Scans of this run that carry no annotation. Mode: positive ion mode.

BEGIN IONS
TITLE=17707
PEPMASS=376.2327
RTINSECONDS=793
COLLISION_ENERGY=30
280.0003 96
246.8991 100
220.2475 99
108.1567 90
65.1985 95
END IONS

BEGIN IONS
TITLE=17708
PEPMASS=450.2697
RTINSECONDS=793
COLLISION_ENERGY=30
168.1681 36
138.8595 37
109.1015 53
97.1013 55
95.0858 100
83.0858 44
END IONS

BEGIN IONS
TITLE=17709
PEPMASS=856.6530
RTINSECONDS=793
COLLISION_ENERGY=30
728.2685 21
184.0722 100
152.8107 17
END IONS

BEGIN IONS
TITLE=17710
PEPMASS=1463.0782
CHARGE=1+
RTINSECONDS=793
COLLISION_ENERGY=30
1419.3969 46
1095.9712 40
884.4921 43
591.5322 48
590.5192 64
589.5135 90
560.4633 40
397.4445 40
248.9265 37
194.9795 39
184.0735 100
END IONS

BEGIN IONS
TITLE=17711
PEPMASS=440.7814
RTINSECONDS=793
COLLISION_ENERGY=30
374.6442 94
213.3712 92
192.6281 77
173.1885 96
132.6046 100
71.4959 90
63.7204 91
60.5198 90
60.4784 96
50.9591 85
END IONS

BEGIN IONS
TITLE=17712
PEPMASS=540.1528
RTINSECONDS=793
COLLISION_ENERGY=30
133.0860 100
89.0593 61
64.8970 41
61.9822 37
END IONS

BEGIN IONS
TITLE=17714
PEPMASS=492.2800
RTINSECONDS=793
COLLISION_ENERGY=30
439.4474 91
329.6585 97
190.1578 100
65.9788 86
END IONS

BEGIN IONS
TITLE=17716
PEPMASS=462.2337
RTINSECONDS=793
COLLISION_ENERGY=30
305.7528 100
256.0827 99
187.7641 90
70.2951 89
58.2224 94
END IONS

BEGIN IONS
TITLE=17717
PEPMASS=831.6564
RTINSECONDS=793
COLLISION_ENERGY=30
249.9451 79
206.2396 72
184.0735 100
117.1104 75
105.9916 67
END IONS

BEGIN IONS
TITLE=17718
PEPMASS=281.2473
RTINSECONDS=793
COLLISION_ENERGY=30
99.5007 100
89.9246 96
88.1948 85
85.6192 85
81.3193 82
78.0076 90
75.2228 86
74.8541 98
67.2508 96
60.3498 80
END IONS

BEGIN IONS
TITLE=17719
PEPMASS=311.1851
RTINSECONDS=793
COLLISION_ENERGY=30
218.5312 98
217.6398 100
102.1488 90
91.5643 90
END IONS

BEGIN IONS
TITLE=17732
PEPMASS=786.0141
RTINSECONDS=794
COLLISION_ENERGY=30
184.0734 100
86.0963 3
END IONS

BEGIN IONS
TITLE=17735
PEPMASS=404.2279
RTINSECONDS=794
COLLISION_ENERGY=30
267.4329 98
240.9530 99
175.4603 97
103.3323 89
89.9856 100
END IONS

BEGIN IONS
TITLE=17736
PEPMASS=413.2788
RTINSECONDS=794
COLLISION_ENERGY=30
321.2098 100
147.4084 44
128.3443 42
117.6992 53
60.4878 57
END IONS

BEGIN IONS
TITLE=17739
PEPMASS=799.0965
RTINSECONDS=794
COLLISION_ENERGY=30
185.0766 4
184.0734 100
86.0963 3
END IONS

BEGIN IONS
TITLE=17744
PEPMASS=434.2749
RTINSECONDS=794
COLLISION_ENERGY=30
258.4702 98
108.5692 95
89.4420 82
51.3863 100
END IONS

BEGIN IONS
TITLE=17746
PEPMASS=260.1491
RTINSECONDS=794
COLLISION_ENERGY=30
242.7876 92
107.9513 100
81.3984 93
65.3980 86
END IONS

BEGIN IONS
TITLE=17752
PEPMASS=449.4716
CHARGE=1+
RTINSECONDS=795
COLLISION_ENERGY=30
433.2868 90
378.2650 87
236.7941 90
136.8238 100
END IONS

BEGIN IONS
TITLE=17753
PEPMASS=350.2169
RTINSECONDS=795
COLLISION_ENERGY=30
130.7493 92
101.3292 100
56.3387 92
END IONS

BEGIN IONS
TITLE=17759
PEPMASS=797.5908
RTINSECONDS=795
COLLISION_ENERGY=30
184.0731 100
146.9819 3
86.0963 4
END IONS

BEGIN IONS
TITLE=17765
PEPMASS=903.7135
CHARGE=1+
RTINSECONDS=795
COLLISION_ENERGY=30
786.6022 9
504.3456 9
302.0084 3
301.0121 6
300.0140 5
184.0730 100
172.1443 3
END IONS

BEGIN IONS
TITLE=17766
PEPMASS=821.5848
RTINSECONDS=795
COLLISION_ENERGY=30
762.5163 5
638.5186 12
637.5163 3
616.5392 4
605.5502 4
185.0778 3
184.0731 100
146.9820 15
86.0965 9
END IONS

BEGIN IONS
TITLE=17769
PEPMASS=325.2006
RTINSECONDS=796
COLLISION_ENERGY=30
157.3383 90
139.0441 88
94.6099 83
85.7295 100
53.8076 85
END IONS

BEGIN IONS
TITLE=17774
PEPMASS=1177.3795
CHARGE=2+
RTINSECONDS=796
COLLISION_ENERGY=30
1954.8661 13
808.5756 26
749.5069 17
625.5219 16
439.1347 13
257.7272 13
217.9616 12
184.0730 100
END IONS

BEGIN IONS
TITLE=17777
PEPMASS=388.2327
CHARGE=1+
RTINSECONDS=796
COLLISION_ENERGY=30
219.9615 76
145.9481 78
99.0237 76
88.1118 100
58.8914 69
END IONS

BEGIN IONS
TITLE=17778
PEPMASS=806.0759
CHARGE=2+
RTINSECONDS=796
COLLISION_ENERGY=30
824.5466 29
504.3474 55
503.6452 17
184.0729 100
177.4661 15
160.2792 16
END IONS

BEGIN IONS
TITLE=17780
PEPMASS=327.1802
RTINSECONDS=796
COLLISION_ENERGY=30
238.3102 97
223.0276 86
176.4352 100
55.9625 75
55.5782 78
END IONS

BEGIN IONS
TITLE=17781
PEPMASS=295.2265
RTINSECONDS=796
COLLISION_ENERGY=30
276.8400 95
177.0287 100
70.9722 85
65.9177 97
54.0100 93
END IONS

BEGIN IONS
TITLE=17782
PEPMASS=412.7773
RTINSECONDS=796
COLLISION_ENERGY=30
321.2086 100
264.6813 64
234.4443 71
198.8880 73
146.3717 69
90.7922 60
66.5369 70
58.4579 65
END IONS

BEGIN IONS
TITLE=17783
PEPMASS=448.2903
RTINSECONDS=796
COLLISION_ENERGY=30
229.6125 73
217.3067 86
162.8895 64
156.3223 71
133.7472 67
88.1118 100
83.5863 70
70.5220 68
58.8861 65
END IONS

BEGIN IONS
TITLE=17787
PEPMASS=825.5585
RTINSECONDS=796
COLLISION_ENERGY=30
185.0765 9
184.0732 100
124.9995 2
END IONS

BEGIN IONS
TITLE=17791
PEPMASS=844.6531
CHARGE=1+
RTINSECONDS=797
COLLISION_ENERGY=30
786.6003 7
184.0732 100
END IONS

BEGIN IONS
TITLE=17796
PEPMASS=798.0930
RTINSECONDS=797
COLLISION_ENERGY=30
184.0733 100
86.0963 3
END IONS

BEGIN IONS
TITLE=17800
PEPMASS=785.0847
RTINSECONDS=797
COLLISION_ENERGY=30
616.5378 6
615.5347 17
184.0731 100
170.0572 7
146.9821 3
95.0858 2
86.0962 5
END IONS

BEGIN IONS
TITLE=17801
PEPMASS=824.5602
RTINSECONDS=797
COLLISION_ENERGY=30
184.0733 100
END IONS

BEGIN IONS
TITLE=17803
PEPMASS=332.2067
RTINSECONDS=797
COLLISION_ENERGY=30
328.5818 88
195.8026 84
137.9337 93
83.4347 97
66.0473 92
65.4603 100
60.4856 93
END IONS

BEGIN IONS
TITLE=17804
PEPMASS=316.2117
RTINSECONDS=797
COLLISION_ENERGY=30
316.2155 98
276.7856 90
253.7449 94
252.7325 92
176.9667 92
153.1141 93
152.1013 100
133.9551 88
117.0267 85
111.0435 95
109.0261 85
100.8861 90
74.8843 93
61.0696 85
END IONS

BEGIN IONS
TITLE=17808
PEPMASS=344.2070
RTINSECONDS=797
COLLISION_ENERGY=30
85.6289 100
61.1621 85
56.5505 95
END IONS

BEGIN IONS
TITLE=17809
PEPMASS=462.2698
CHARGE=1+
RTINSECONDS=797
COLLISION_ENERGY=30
433.3291 100
144.2065 96
END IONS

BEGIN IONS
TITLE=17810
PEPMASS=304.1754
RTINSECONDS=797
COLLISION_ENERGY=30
217.0842 91
132.6309 100
129.8439 80
106.6444 77
90.7404 99
64.3384 85
END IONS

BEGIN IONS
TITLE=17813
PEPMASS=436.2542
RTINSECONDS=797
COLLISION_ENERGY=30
404.1424 43
329.9041 44
149.0240 100
70.9593 41
END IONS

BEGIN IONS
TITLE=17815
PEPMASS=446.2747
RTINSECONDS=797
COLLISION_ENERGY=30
307.5042 89
148.7578 92
88.1126 88
88.0557 92
77.6798 100
END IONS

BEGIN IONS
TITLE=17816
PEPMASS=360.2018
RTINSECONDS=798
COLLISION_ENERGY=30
191.7290 76
95.9678 100
52.2279 75
END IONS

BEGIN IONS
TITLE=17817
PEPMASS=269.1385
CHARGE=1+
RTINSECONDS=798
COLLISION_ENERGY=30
231.9835 87
229.0648 83
197.8863 85
196.1717 84
172.1287 86
169.8155 100
156.1910 95
136.0056 90
132.1692 82
121.1014 81
111.0977 90
104.9502 84
102.8490 80
75.0983 87
END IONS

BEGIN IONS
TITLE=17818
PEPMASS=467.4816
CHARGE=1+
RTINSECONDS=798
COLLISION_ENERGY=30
230.2220 83
165.4443 90
143.3123 85
113.4607 100
END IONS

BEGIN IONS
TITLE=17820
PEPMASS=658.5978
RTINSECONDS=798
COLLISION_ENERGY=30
595.7891 44
173.0816 64
133.0863 100
132.0526 37
89.0597 72
END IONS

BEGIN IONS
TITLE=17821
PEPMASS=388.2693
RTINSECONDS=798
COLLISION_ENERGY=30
218.1175 48
106.9906 49
92.8208 51
88.1122 100
85.6725 45
80.2514 56
62.7626 47
56.1086 45
53.4795 48
51.7695 51
50.6603 45
END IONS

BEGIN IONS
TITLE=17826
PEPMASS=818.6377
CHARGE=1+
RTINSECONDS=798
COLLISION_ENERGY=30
760.5851 10
741.4265 4
627.6698 5
482.2542 6
357.3396 5
184.0930 7
184.0730 100
130.9973 4
END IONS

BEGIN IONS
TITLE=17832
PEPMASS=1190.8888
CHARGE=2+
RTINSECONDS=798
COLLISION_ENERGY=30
809.5792 8
808.5759 38
786.5998 13
749.5092 25
626.5243 13
625.5186 18
504.3460 21
290.3884 10
184.0732 100
END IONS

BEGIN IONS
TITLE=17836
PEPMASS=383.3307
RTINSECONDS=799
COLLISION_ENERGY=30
383.3315 100
336.6551 27
195.2788 29
136.4555 26
133.4687 23
99.5106 28
83.0573 24
75.6156 24
67.6318 23
END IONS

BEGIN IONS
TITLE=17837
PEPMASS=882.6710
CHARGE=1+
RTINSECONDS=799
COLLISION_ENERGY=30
509.3376 13
200.0063 12
184.0732 100
123.3650 15
108.5284 14
END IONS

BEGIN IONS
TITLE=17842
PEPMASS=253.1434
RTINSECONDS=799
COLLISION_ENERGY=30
175.9487 100
166.5535 89
65.7557 91
57.7239 88
END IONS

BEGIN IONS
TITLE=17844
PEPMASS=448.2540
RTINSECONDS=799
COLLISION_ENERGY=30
320.4175 45
150.6243 43
145.2675 49
141.9012 46
129.4168 43
108.6184 52
88.1123 100
END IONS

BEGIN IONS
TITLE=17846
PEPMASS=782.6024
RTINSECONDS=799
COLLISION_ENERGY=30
761.4236 3
723.4923 14
599.4981 31
577.5187 13
221.2703 3
199.0351 3
184.0731 100
166.9082 3
146.9816 56
137.9231 2
86.0964 11
END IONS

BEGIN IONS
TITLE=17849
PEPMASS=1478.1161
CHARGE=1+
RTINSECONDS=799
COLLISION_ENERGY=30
834.6634 5
786.5973 11
577.6395 5
395.2400 4
316.0431 5
293.2338 5
184.0733 100
END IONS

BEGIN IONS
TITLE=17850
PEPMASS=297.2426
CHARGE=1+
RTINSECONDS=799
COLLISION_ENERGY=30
204.8238 96
187.9980 100
125.1142 93
108.0150 98
END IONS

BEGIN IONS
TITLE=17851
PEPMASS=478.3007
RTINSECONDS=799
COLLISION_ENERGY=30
269.5358 39
88.1120 100
54.4930 38
END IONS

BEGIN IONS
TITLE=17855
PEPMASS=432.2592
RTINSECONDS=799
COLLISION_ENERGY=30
212.0440 49
195.1069 46
175.8538 49
133.0850 49
109.0754 46
102.8810 48
88.1120 100
59.0535 47
END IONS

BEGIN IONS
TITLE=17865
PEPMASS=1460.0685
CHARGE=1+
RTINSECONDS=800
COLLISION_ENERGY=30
590.5237 8
589.5192 100
290.8820 2
253.2527 2
END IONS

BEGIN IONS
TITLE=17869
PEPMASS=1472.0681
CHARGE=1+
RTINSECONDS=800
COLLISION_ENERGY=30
1324.9664 9
602.5197 67
601.5188 82
590.5230 81
589.5187 100
341.3071 17
294.1492 8
184.0735 9
END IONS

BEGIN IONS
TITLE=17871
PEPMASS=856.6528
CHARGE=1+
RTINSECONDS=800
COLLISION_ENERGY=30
505.4390 8
228.7595 9
219.3723 9
184.0731 100
104.6293 7
104.3294 8
END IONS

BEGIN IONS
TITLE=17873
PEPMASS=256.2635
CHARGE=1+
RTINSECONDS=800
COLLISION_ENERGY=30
256.2611 100
166.8457 21
152.9360 23
116.9613 20
END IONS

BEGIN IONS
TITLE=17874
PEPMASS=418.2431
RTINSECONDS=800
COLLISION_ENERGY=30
294.8600 100
225.6651 80
75.6129 92
56.2723 79
53.2459 73
END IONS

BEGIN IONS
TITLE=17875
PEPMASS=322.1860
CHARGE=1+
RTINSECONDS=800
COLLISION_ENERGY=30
197.9603 85
100.1018 80
92.8689 100
71.0173 90
END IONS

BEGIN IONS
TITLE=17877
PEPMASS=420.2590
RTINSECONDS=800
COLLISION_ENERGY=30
367.7808 100
355.6126 83
275.6584 93
93.3567 85
89.4677 82
77.8756 88
END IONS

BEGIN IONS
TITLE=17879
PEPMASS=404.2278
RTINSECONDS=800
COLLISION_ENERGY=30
102.5507 85
85.6601 89
78.3015 100
END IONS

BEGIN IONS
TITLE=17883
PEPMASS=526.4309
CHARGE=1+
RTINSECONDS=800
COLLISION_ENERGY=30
391.3810 26
327.2031 53
133.0861 100
89.0597 100
END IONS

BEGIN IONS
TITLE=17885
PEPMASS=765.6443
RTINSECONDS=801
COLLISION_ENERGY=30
765.6530 100
664.5918 100
626.8149 24
624.5103 47
335.0265 24
184.0728 46
164.0089 35
120.9661 27
END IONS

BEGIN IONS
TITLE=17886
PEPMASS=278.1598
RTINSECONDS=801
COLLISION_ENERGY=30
149.0240 100
117.6695 45
115.0751 82
85.0224 50
END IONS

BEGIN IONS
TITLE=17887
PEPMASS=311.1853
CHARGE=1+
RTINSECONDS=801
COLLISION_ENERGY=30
227.7204 89
208.8636 93
178.6182 83
144.6700 100
71.0074 77
56.3840 82
50.5219 99
END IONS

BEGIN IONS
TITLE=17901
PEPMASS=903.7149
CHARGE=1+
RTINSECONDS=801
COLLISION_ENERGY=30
786.6102 10
505.3441 4
504.3485 12
301.0114 7
300.0138 6
240.0625 3
184.0731 100
172.1450 3
END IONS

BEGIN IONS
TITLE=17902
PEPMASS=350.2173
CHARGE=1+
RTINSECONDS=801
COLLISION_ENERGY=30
126.9897 92
112.3201 100
69.9722 88
65.3751 76
54.8496 95
END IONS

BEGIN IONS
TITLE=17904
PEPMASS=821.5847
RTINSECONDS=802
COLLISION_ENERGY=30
727.9833 2
638.5198 9
637.5232 3
616.5339 3
271.7502 2
185.0770 7
184.0731 100
146.9815 8
86.0963 6
END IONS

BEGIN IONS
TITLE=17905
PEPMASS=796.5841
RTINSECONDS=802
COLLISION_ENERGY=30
627.5336 11
332.1620 2
251.0001 2
227.8873 3
186.0781 6
185.0770 16
184.0731 100
164.8083 2
146.9816 2
86.0964 2
END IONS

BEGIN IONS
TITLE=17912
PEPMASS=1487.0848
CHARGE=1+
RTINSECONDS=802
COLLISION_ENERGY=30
894.3973 17
616.5438 47
615.5359 40
590.5270 31
589.5209 49
184.0736 100
154.9335 19
END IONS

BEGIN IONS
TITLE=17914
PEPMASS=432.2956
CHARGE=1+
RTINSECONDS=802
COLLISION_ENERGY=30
369.2903 80
227.8959 68
226.0567 70
220.0840 76
88.1121 100
53.9792 77
END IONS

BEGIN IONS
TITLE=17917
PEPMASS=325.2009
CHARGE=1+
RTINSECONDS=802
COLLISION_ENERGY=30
206.7674 98
192.7979 87
137.0954 98
94.0390 86
88.9450 100
END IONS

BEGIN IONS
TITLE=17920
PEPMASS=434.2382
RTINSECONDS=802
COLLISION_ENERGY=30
143.5752 71
123.2868 69
88.1119 100
72.3440 59
70.7330 79
63.8027 68
56.6662 72
52.2203 57
END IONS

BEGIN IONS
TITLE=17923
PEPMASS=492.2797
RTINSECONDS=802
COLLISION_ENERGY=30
463.4503 100
102.1280 95
97.0646 93
77.9548 85
END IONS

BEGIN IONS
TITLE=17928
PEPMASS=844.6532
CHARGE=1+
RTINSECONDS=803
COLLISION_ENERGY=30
786.5995 7
184.0731 100
END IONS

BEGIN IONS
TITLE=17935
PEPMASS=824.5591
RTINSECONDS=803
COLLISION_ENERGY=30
184.0732 100
END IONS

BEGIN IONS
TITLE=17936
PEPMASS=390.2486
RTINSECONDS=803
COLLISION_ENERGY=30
198.1016 9
167.0342 14
149.0232 100
53.8935 10
END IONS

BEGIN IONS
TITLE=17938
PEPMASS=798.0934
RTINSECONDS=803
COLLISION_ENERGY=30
184.0731 100
86.0962 3
END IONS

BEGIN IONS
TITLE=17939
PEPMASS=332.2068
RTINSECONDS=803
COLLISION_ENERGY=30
136.9528 88
123.0799 91
113.0592 100
86.7556 98
END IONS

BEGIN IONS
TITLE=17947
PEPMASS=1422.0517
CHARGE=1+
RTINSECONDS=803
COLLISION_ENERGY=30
824.0020 15
589.5206 100
552.5077 18
551.4991 72
499.5572 11
END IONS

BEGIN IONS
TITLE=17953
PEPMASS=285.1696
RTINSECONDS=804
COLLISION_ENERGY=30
245.1353 100
120.5332 98
115.0343 94
113.8253 88
51.4444 81
END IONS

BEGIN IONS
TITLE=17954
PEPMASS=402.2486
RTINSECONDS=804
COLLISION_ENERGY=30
262.3623 72
153.6908 62
145.5014 69
121.2884 64
102.1280 79
88.1124 100
END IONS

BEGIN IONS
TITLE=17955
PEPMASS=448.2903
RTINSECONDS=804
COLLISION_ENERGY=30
324.8979 29
263.9439 29
170.9638 26
88.1120 100
END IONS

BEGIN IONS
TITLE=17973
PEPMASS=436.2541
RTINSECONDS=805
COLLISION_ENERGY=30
346.2544 17
155.0282 19
149.0227 100
125.8774 18
115.9521 17
END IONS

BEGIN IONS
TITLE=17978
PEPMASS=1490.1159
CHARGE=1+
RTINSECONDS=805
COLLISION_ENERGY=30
647.3734 11
296.1168 10
219.0024 11
216.1874 13
184.0732 100
END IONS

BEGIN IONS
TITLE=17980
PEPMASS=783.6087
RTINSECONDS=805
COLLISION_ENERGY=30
724.4948 10
674.7094 4
642.5370 4
615.5262 16
600.5034 13
578.5193 7
185.0760 11
184.0731 100
178.1545 3
146.9815 26
86.0963 8
END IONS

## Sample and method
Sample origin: Caenorhabditis elegans
Mass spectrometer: Thermo Orbitrap ID-X Tribrid
Study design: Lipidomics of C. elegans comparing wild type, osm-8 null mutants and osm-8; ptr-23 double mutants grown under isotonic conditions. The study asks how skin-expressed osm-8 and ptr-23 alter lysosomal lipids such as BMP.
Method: positive mode lipidomics, C18
Medium: NGM plates with OP50, 51 mM NaCl
Genotype: wild type
Time: day 1 adult
Material: whole worms (day 1 adults)
Data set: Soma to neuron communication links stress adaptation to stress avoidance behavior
